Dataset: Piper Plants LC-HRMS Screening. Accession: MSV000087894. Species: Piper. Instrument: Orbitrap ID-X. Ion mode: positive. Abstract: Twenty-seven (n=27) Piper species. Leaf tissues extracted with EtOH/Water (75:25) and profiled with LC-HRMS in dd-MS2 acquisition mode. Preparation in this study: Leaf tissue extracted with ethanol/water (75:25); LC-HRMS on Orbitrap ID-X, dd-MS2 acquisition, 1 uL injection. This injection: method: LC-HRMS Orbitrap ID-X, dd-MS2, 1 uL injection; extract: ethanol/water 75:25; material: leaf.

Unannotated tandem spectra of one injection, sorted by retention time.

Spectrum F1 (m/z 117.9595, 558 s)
59.0728 : 63,
58.0649 : 100

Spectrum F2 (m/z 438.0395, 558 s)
394.0172 : 23,
380.0370 : 18,
366.0217 : 35,
364.0056 : 55,
362.0265 : 100,
304.0753 : 21,
231.9839 : 43,
221.9627 : 24,
207.9834 : 50,
148.0527 : 69

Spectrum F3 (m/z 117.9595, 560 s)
59.0727 : 63,
58.0649 : 100

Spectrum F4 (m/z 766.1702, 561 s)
412.0612 : 83,
380.0348 : 100,
362.0233 : 68,
352.0392 : 31,
295.0266 : 30,
277.0162 : 100,
276.0085 : 50,
207.9819 : 23,
191.9869 : 22,
135.0440 : 41

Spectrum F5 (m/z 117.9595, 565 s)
59.0727 : 65,
58.0649 : 100

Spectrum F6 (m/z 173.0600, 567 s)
128.9505 : 11,
115.0541 : 4,
114.9712 : 4,
113.9635 : 5,
105.9346 : 6,
96.9606 : 7,
90.9474 : 11,
73.9447 : 8,
72.9369 : 14,
55.9342 : 100

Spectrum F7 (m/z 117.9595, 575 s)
59.0727 : 64,
58.0649 : 100

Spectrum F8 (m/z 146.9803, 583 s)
123.9640 : 7,
105.9535 : 12,
91.0540 : 5,
79.0539 : 6,
64.9270 : 100

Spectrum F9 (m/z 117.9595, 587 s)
59.0727 : 62,
58.0649 : 100

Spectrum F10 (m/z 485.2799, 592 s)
485.2814 : 8,
349.2294 : 4,
331.1436 : 4,
293.1662 : 10,
284.1157 : 6,
161.0708 : 100,
137.0593 : 7,
133.1010 : 18

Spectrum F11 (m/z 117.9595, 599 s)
59.0727 : 63,
58.0649 : 100

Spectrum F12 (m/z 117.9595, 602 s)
59.0732 : 62,
58.0653 : 100

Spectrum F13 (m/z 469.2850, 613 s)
293.1674 : 12,
268.1212 : 6,
187.0880 : 5,
161.0719 : 100,
133.1017 : 23,
105.0701 : 4

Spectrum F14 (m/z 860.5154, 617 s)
816.4863 : 4,
654.4359 : 100,
394.2229 : 9,
376.2141 : 6,
335.2571 : 23,
320.1867 : 6,
302.1752 : 12

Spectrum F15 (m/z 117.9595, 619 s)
59.0727 : 60,
58.0649 : 100

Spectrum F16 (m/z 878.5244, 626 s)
816.4918 : 5,
698.4602 : 7,
654.4354 : 100,
394.2227 : 6,
376.2106 : 8,
335.2582 : 18,
320.1855 : 7,
302.1753 : 14

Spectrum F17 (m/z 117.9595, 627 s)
59.0731 : 65,
58.0653 : 100

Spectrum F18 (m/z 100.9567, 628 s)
60.0442 : 27,
59.0602 : 100,
58.0286 : 11

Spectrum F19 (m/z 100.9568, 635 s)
60.0442 : 28,
59.0602 : 100,
58.0285 : 8

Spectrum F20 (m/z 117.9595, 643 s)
59.0727 : 65,
58.0649 : 100

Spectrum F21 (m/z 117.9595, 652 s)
59.0727 : 62,
58.0649 : 100

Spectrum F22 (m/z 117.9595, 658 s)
59.0728 : 63,
58.0650 : 100

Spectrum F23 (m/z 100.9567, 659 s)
60.0442 : 38,
59.0602 : 100,
59.0321 : 6,
58.0287 : 8

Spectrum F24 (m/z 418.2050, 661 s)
354.2064 : 39,
283.1705 : 10,
187.0756 : 32,
185.0594 : 7,
173.0602 : 9,
161.0594 : 26,
157.0647 : 8,
135.0439 : 100,
131.0489 : 14,
67.0541 : 7

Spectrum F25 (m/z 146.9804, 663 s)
123.9642 : 7,
105.9536 : 11,
91.0540 : 4,
79.0540 : 5,
64.9270 : 100

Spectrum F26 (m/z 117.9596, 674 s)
59.0732 : 63,
58.0653 : 100

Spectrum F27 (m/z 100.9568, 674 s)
60.0445 : 33,
59.0605 : 100,
58.0289 : 7,
55.0544 : 5

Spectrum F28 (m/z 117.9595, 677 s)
59.0728 : 63,
58.0649 : 100

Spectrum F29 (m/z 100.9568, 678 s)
60.0445 : 29,
59.0605 : 100,
58.0288 : 5

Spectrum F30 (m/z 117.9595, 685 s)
59.0727 : 62,
58.0649 : 100

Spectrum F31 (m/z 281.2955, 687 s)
281.2979 : 100,
127.1316 : 8,
126.1283 : 12,
110.1052 : 10,
109.1015 : 12,
95.0859 : 9,
81.0701 : 9,
70.0652 : 7,
69.0700 : 7,
57.0700 : 7

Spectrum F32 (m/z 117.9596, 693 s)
95.0489 : 4,
59.0728 : 61,
58.0649 : 100

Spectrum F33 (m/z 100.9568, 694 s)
60.0442 : 29,
59.0602 : 100

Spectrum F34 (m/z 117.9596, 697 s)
59.0727 : 63,
58.0649 : 100

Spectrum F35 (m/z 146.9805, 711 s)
123.9641 : 6,
105.9536 : 12,
64.9270 : 100

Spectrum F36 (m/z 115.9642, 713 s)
59.0728 : 64,
58.0649 : 100

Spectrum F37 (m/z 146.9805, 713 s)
123.9642 : 7,
105.9536 : 13,
64.9270 : 100

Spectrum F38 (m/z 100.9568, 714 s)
60.0442 : 29,
59.0602 : 100,
58.0285 : 6

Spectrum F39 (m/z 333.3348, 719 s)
333.3333 : 17,
241.2720 : 37,
228.8797 : 6,
184.8410 : 7,
119.0865 : 7,
119.0476 : 6,
92.0574 : 32,
91.0539 : 100,
59.0684 : 8

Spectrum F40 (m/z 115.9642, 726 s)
59.0728 : 60,
58.0650 : 100

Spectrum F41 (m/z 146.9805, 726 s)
123.9642 : 7,
105.9536 : 12,
64.9270 : 100

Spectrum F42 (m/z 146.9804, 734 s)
123.9643 : 12,
105.9537 : 8,
64.9271 : 100

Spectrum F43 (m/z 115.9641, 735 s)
59.0728 : 66,
58.0649 : 100

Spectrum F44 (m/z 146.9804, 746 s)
123.9641 : 7,
105.9536 : 13,
64.9270 : 100

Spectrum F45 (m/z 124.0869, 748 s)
124.0876 : 100,
83.0607 : 26,
80.0498 : 6

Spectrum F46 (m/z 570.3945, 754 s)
570.3936 : 44,
433.2607 : 100,
133.0853 : 7,
89.0591 : 14

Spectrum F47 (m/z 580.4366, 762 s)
580.4350 : 10,
563.4349 : 7,
547.4370 : 18,
535.3907 : 6,
534.4312 : 100,
440.3894 : 54,
428.3900 : 66,
424.3971 : 19,
275.1533 : 8,
136.0523 : 10

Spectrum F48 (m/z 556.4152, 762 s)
421.3655 : 100,
420.3618 : 24,
285.2402 : 50,
284.2371 : 41,
149.1154 : 8,
148.1112 : 21,
147.1034 : 8,
138.0626 : 11,
137.0589 : 40,
136.0511 : 15

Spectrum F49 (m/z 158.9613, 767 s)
117.9593 : 19,
94.9432 : 44,
76.9327 : 100,
72.9369 : 7,
59.9300 : 11,
55.9342 : 22

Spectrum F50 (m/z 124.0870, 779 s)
124.0877 : 100,
83.0607 : 22,
80.0498 : 6,
64.9274 : 4

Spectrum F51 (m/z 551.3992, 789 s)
398.2664 : 25,
397.2622 : 11,
346.1993 : 10,
345.1956 : 7,
279.1442 : 21,
278.1404 : 30,
261.1365 : 7,
120.0802 : 11,
108.0758 : 18,
107.0724 : 100

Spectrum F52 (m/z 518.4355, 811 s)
518.4349 : 100,
426.2273 : 4,
398.2322 : 10,
370.2007 : 14,
352.1901 : 31,
282.1490 : 2,
276.0859 : 2,
270.1118 : 2,
228.1375 : 4,
216.1376 : 3

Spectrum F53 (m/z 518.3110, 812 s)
426.2268 : 12,
398.2321 : 28,
370.2007 : 42,
352.1902 : 100,
324.1954 : 9,
282.1492 : 6,
276.0858 : 5,
270.1120 : 8,
248.0903 : 6,
228.1382 : 5

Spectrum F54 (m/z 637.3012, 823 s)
637.3029 : 75,
607.2900 : 12,
578.2771 : 11,
577.2814 : 100,
547.2712 : 22,
536.2363 : 7,
519.2325 : 7,
477.2254 : 11,
476.2184 : 16,
160.0182 : 5

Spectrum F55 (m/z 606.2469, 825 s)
606.2468 : 12,
563.2270 : 5,
547.2323 : 100,
546.2214 : 6,
533.2151 : 11,
531.2044 : 5,
475.2120 : 9,
474.2036 : 11,
473.1964 : 57,
441.1685 : 7

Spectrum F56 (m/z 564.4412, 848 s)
564.4443 : 6,
547.4185 : 33,
412.3728 : 6,
411.3654 : 100,
393.3552 : 6,
275.2760 : 6,
271.2082 : 6,
175.1130 : 4,
137.0604 : 74,
95.0859 : 5

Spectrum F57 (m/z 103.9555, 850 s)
63.0099 : 6,
62.9288 : 100,
60.0806 : 59,
58.0649 : 40

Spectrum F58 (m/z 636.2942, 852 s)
622.2745 : 27,
620.2952 : 10,
577.2817 : 100,
562.2545 : 17,
536.2411 : 15,
535.2352 : 5,
477.2293 : 82,
476.2177 : 53,
475.2132 : 10,
462.2059 : 13

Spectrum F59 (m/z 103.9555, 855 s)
63.9087 : 6,
62.9288 : 100,
60.0806 : 66,
58.0650 : 36

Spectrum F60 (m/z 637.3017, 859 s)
637.3008 : 63,
593.2751 : 26,
578.2820 : 6,
577.2802 : 100,
549.2495 : 5,
533.2541 : 45,
489.2246 : 5,
477.2260 : 8,
476.2202 : 10,
433.2023 : 6

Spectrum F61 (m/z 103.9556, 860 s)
62.9287 : 100,
60.0805 : 50,
58.0649 : 32

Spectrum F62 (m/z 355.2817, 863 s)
355.2849 : 100,
308.9033 : 23,
290.8902 : 11,
214.8750 : 22,
196.8637 : 5,
161.0606 : 5,
135.0447 : 44,
131.0498 : 5,
115.9643 : 7,
100.0764 : 8

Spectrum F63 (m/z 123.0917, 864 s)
123.0915 : 100,
82.0649 : 27,
81.0697 : 8,
80.0574 : 5,
80.0493 : 4,
79.0540 : 7,
67.0540 : 4,
67.0415 : 5,
56.9647 : 3,
55.0541 : 7

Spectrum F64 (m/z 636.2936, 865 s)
636.2952 : 43,
621.2717 : 48,
619.2921 : 21,
607.2554 : 70,
604.2676 : 5,
576.2706 : 5,
561.2504 : 34,
547.2341 : 10,
535.2353 : 47,
475.2135 : 100

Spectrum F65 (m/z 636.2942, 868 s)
622.2756 : 5,
608.2584 : 46,
577.2804 : 100,
548.2401 : 12,
536.2347 : 9,
477.2281 : 66,
476.2165 : 19,
475.2145 : 5,
462.2019 : 7,
448.1889 : 18

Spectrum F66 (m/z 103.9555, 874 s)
62.9289 : 100,
60.0806 : 76,
58.0650 : 36

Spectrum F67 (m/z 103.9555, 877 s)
62.9292 : 100,
60.0809 : 55,
58.0653 : 34

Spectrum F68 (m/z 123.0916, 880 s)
123.0914 : 100,
108.0759 : 2,
82.0649 : 30,
81.0696 : 8,
80.0574 : 4,
80.0493 : 3,
79.0540 : 7,
67.0540 : 5,
67.0414 : 5,
55.0540 : 6

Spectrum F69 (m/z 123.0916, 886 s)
123.0913 : 100,
82.0647 : 32,
81.0695 : 7,
80.0572 : 6,
80.0491 : 3,
79.0538 : 6,
67.0539 : 5,
67.0413 : 4,
65.0383 : 2,
55.0539 : 5

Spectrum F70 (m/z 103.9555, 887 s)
62.9288 : 100,
60.0806 : 82,
58.0649 : 44,
56.0494 : 5

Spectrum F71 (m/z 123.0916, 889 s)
123.0914 : 100,
82.0648 : 31,
81.0696 : 7,
80.0573 : 7,
80.0491 : 4,
79.0539 : 6,
67.0540 : 5,
67.0414 : 5,
55.0540 : 6,
53.0384 : 2

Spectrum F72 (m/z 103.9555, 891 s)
62.9288 : 100,
60.0806 : 83,
58.0649 : 38

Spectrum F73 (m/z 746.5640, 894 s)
575.5111 : 27,
183.0447 : 13,
148.9996 : 56,
133.0879 : 45,
121.1029 : 15,
109.1025 : 14,
95.0867 : 46,
93.0711 : 15,
89.0607 : 100,
87.0450 : 16

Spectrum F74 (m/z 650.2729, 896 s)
591.2604 : 53,
573.2493 : 17,
563.2649 : 100,
517.2235 : 86,
516.2159 : 31,
491.2090 : 26,
490.2004 : 16,
489.1930 : 59,
474.2064 : 26,
434.2103 : 30

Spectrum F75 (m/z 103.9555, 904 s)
62.9288 : 90,
60.0806 : 100,
58.0649 : 42

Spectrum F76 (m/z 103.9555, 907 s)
62.9292 : 100,
60.0809 : 96,
58.0653 : 43

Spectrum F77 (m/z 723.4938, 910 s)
597.4979 : 17,
148.9997 : 100,
135.1188 : 15,
133.1031 : 12,
123.1186 : 12,
121.1030 : 21,
109.1027 : 26,
107.0870 : 19,
95.0867 : 55,
93.0710 : 31

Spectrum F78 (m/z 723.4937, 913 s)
597.4962 : 25,
148.9995 : 100,
147.1186 : 18,
135.1189 : 23,
123.1186 : 22,
121.1027 : 27,
109.1025 : 35,
107.0868 : 29,
95.0867 : 83,
93.0710 : 39

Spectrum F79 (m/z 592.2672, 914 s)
592.2678 : 24,
577.2437 : 8,
533.2541 : 85,
532.2446 : 8,
519.2389 : 18,
492.2510 : 10,
491.2435 : 7,
461.2332 : 9,
460.2252 : 23,
459.2175 : 100

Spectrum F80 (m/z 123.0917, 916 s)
123.0914 : 100,
108.0681 : 3,
82.0648 : 29,
81.0696 : 5,
80.0572 : 5,
80.0491 : 3,
79.0539 : 5,
67.0539 : 3,
67.0414 : 5,
55.0540 : 5

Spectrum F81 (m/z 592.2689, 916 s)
592.2651 : 30,
577.2424 : 7,
533.2529 : 76,
532.2441 : 10,
519.2380 : 19,
517.2237 : 7,
505.2227 : 8,
492.2497 : 10,
460.2244 : 24,
459.2166 : 100

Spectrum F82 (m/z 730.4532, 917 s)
471.1731 : 30,
443.1785 : 32,
323.1183 : 100,
219.1784 : 41,
205.1251 : 11,
163.1138 : 8,
149.0618 : 18,
107.0507 : 24,
95.0866 : 7,
89.0606 : 7

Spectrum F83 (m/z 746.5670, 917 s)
575.5123 : 40,
311.3000 : 17,
184.0761 : 21,
183.0448 : 19,
148.9996 : 100,
133.0878 : 41,
109.1025 : 22,
95.0867 : 52,
89.0608 : 85,
87.0451 : 15

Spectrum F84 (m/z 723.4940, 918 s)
598.4978 : 17,
311.3004 : 25,
148.9994 : 100,
135.1185 : 15,
121.1026 : 19,
109.1027 : 25,
107.0868 : 15,
95.0867 : 41,
93.0710 : 25,
89.0608 : 22

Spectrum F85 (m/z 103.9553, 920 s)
62.9288 : 97,
60.0806 : 100,
59.0728 : 5,
58.0649 : 41

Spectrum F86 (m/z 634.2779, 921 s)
602.2534 : 18,
575.2662 : 100,
574.2574 : 18,
533.2197 : 81,
501.2000 : 13,
487.2133 : 8,
475.2134 : 12,
474.2065 : 15,
473.1978 : 74,
441.1700 : 8

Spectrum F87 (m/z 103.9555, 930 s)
62.9288 : 100,
60.0805 : 95,
59.0729 : 5,
58.0649 : 39

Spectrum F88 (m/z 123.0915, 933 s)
123.0914 : 100,
108.0680 : 3,
82.0648 : 31,
81.0696 : 4,
80.0573 : 5,
80.0491 : 3,
79.0540 : 5,
67.0539 : 4,
67.0414 : 5,
55.0541 : 5

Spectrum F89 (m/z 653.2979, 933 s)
594.1675 : 8,
566.2469 : 100,
565.2440 : 13,
522.2567 : 7,
504.2466 : 11,
494.1530 : 4

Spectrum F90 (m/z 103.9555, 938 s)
62.9288 : 76,
60.0806 : 100,
58.0649 : 37,
56.0493 : 5

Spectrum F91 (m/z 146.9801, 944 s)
123.9641 : 7,
105.9535 : 13,
64.9270 : 100

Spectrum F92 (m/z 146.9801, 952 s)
123.9642 : 7,
105.9536 : 13,
64.9270 : 100

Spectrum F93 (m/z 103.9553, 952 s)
62.9288 : 91,
60.0805 : 100,
58.0649 : 34

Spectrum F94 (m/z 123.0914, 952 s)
123.0914 : 100,
108.0679 : 3,
82.0649 : 31,
81.0696 : 4,
80.0573 : 5,
80.0492 : 2,
79.0540 : 5,
67.0540 : 3,
67.0414 : 5,
55.0541 : 5

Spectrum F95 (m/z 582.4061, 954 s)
299.3057 : 31,
282.2792 : 100,
281.2953 : 26,
167.1068 : 6

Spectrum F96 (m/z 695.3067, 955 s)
649.2656 : 18,
621.2710 : 31,
607.2553 : 36,
590.2541 : 10,
589.2452 : 36,
563.2659 : 75,
561.2444 : 5,
518.2255 : 6,
517.2240 : 100,
515.2081 : 11

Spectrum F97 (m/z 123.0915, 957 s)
123.0915 : 100,
108.0679 : 3,
82.0649 : 30,
81.0696 : 4,
80.0573 : 5,
79.0540 : 5,
67.0540 : 3,
67.0414 : 4,
65.0384 : 3,
55.0541 : 6

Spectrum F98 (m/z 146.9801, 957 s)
123.9644 : 6,
105.9538 : 13,
64.9271 : 100

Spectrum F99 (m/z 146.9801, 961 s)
123.9642 : 6,
105.9536 : 13,
64.9270 : 100

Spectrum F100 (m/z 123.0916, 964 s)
123.0914 : 100,
108.0679 : 2,
82.0649 : 31,
81.0696 : 3,
80.0573 : 5,
80.0492 : 3,
79.0540 : 4,
67.0539 : 3,
67.0414 : 6,
55.0541 : 6

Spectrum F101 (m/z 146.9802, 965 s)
123.9642 : 6,
105.9536 : 12,
64.9270 : 100

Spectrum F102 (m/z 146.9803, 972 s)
123.9642 : 6,
105.9536 : 13,
64.9270 : 100

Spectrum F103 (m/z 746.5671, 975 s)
575.5115 : 95,
313.2790 : 37,
183.0445 : 58,
148.9995 : 92,
133.0878 : 46,
123.1185 : 29,
109.1026 : 55,
95.0867 : 100,
89.0607 : 96,
83.0865 : 32

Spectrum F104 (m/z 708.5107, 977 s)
608.4035 : 9,
552.3415 : 48,
551.3378 : 16,
496.2777 : 100,
495.2739 : 54,
440.2141 : 21,
439.2110 : 17,
384.1503 : 6,
383.1479 : 4

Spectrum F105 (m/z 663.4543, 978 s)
551.3289 : 12,
495.2664 : 100,
439.2042 : 47,
383.1418 : 15

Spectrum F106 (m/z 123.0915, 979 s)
123.0914 : 100,
108.0680 : 3,
82.0649 : 31,
81.0696 : 3,
80.0573 : 5,
80.0492 : 2,
79.0540 : 4,
67.0540 : 2,
67.0414 : 5,
55.0541 : 4

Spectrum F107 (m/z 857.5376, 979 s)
857.5359 : 100,
759.4282 : 26,
695.4811 : 5,
579.3135 : 62,
519.2919 : 83,
481.2037 : 12,
361.2340 : 52,
335.2583 : 4,
243.0837 : 4

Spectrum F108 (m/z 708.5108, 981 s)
607.4009 : 7,
551.3378 : 39,
495.2740 : 100,
439.2111 : 25,
383.1475 : 5

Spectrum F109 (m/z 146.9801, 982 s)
123.9641 : 11,
105.9535 : 8,
79.0540 : 4,
64.9270 : 100

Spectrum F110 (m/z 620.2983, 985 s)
620.3011 : 29,
605.2783 : 13,
588.2744 : 21,
561.2874 : 92,
560.2790 : 15,
519.2415 : 62,
487.2178 : 7,
461.2343 : 8,
460.2279 : 11,
459.2193 : 100

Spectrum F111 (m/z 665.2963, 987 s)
637.3019 : 64,
605.2762 : 28,
577.2814 : 100,
559.2709 : 44,
497.2733 : 32,
496.2702 : 22,
477.2284 : 11,
476.2131 : 10,
441.2092 : 14,
440.2055 : 11

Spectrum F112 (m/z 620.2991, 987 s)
620.3043 : 27,
605.2807 : 11,
588.2778 : 18,
561.2905 : 85,
560.2817 : 13,
519.2446 : 60,
487.2195 : 7,
461.2372 : 8,
460.2300 : 10,
459.2214 : 100

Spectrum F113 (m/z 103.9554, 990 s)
62.9288 : 46,
60.0806 : 100,
59.0729 : 5,
58.0650 : 24

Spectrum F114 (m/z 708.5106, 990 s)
607.4051 : 6,
551.3413 : 40,
495.2775 : 100,
495.1893 : 5,
439.2139 : 25,
383.1503 : 5,
89.0613 : 5

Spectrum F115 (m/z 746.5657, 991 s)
575.5115 : 65,
313.2791 : 31,
183.0449 : 35,
148.9994 : 31,
133.0877 : 46,
123.1185 : 25,
109.1026 : 39,
95.0867 : 66,
89.0607 : 100,
83.0865 : 22

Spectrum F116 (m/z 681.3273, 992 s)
594.3207 : 35,
593.3105 : 9,
565.2818 : 15,
552.3327 : 52,
551.3275 : 11,
496.2698 : 100,
495.2662 : 40,
493.2601 : 13,
440.2065 : 17,
439.2029 : 11

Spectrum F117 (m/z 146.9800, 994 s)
123.9650 : 7,
105.9543 : 12,
79.0545 : 4,
64.9274 : 100

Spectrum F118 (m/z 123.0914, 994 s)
123.0914 : 100,
82.0649 : 32,
81.0696 : 2,
80.0573 : 6,
80.0492 : 2,
79.0540 : 4,
67.0540 : 2,
67.0414 : 5,
65.0384 : 2,
55.0541 : 4
